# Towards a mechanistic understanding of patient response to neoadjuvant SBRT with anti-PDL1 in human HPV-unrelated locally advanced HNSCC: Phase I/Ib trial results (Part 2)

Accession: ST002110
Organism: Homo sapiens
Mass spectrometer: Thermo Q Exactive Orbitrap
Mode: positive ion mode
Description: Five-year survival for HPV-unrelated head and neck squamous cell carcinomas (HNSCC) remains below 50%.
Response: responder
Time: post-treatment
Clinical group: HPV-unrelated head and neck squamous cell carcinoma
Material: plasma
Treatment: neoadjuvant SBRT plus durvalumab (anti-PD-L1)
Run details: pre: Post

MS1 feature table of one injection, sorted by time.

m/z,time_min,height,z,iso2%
146.081,4.67,3.0e4,-,-
232.154,4.67,2.9e4,-,-
135.117,4.67,2.7e4,-,-
81.520,4.68,3.5e4,-,-
155.070,4.69,3.4e4,-,-
97.065,4.69,3.3e4,-,-
195.138,4.69,3.0e4,-,-
337.014,4.69,2.8e4,-,-
153.938,4.69,4.4e4,-,-
326.937,4.69,3.6e4,-,-
107.950,4.69,3.2e4,-,-
139.039,4.69,3.0e4,-,-
160.986,4.70,9.1e4,-,-
159.006,4.70,4.2e4,-,-
221.994,4.70,3.9e4,-,-
132.066,4.70,3.6e4,-,-
137.923,4.70,3.4e4,-,-
85.028,4.70,3.4e4,-,-
135.928,4.70,3.4e4,-,-
137.079,4.70,3.3e4,-,-
290.912,4.70,2.9e4,-,-
177.980,4.70,2.8e4,-,-
223.096,4.70,2.8e4,-,-
115.039,4.70,2.8e4,-,-
235.169,4.71,3.8e4,-,-
125.964,4.71,7.0e4,-,-
212.944,4.71,4.3e4,-,-
267.901,4.71,3.9e4,-,-
187.931,4.71,3.6e4,-,-
91.050,4.71,3.6e4,-,-
118.943,4.71,3.2e4,-,-
147.952,4.71,3.2e4,-,-
240.987,4.71,2.7e4,-,-
110.009,4.71,2.5e4,-,-
129.091,4.72,3.5e4,-,-
102.066,4.72,3.3e4,-,-
99.969,4.72,3.0e4,-,-
326.880,4.73,4.0e4,-,-
234.133,4.73,3.4e4,-,-
213.185,4.73,2.9e4,-,-
180.978,4.74,4.0e4,-,-
124.039,4.74,3.5e4,-,-
114.066,4.74,3.0e4,-,-
146.961,4.74,2.8e4,-,-
163.940,4.74,3.0e4,-,-
181.122,4.74,2.7e4,-,-
144.024,4.75,3.6e4,-,-
192.968,4.75,2.9e4,-,-
106.520,4.75,2.7e4,-,-
126.967,4.76,3.0e4,-,-
252.943,4.76,2.5e4,-,-
160.985,4.77,6.5e4,-,-
129.979,4.77,3.8e4,-,-
173.117,4.77,3.4e4,-,-
232.154,4.77,3.4e4,-,-
112.076,4.77,3.3e4,-,-
149.988,4.77,2.9e4,-,-
123.080,4.78,4.0e4,-,-
98.955,4.78,3.9e4,-,-
193.999,4.78,3.1e4,-,-
209.153,4.78,3.1e4,-,-
128.971,4.78,3.0e4,-,-
109.022,4.79,1.2e5,-,-
173.081,4.79,4.1e4,-,-
97.040,4.79,3.3e4,-,-
317.899,4.79,3.0e4,-,-
230.982,4.79,2.8e4,-,-
129.053,4.80,3.0e4,-,-
159.965,4.80,2.7e4,-,-
184.961,4.82,3.0e4,-,-
237.945,4.82,2.8e4,-,-
160.985,4.83,6.7e4,-,-
122.547,4.83,5.4e4,-,-
133.097,4.83,3.3e4,-,-
97.065,4.83,2.9e4,-,-
133.530,4.83,3.5e4,-,-
326.937,4.83,3.3e4,-,-
176.958,4.83,3.2e4,-,-
172.152,4.83,3.1e4,-,-
191.956,4.84,3.8e4,-,-
121.941,4.84,3.4e4,-,-
116.524,4.84,3.4e4,-,-
228.232,4.84,3.1e4,-,-
79.996,4.84,2.9e4,-,-
111.080,4.84,2.8e4,-,-
129.091,4.84,2.7e4,-,-
146.961,4.84,3.7e4,-,-
106.520,4.84,3.5e4,-,-
213.185,4.84,3.5e4,-,-
81.521,4.84,3.4e4,-,-
105.520,4.84,2.8e4,-,-
88.023,4.86,2.7e4,-,-
326.880,4.87,4.1e4,-,-
157.994,4.87,5.4e4,-,-
172.985,4.87,4.3e4,-,-
151.075,4.87,3.2e4,-,-
288.866,4.87,3.0e4,-,-
191.956,4.87,3.0e4,-,-
153.938,4.88,5.6e4,-,-
169.960,4.88,2.8e4,-,-
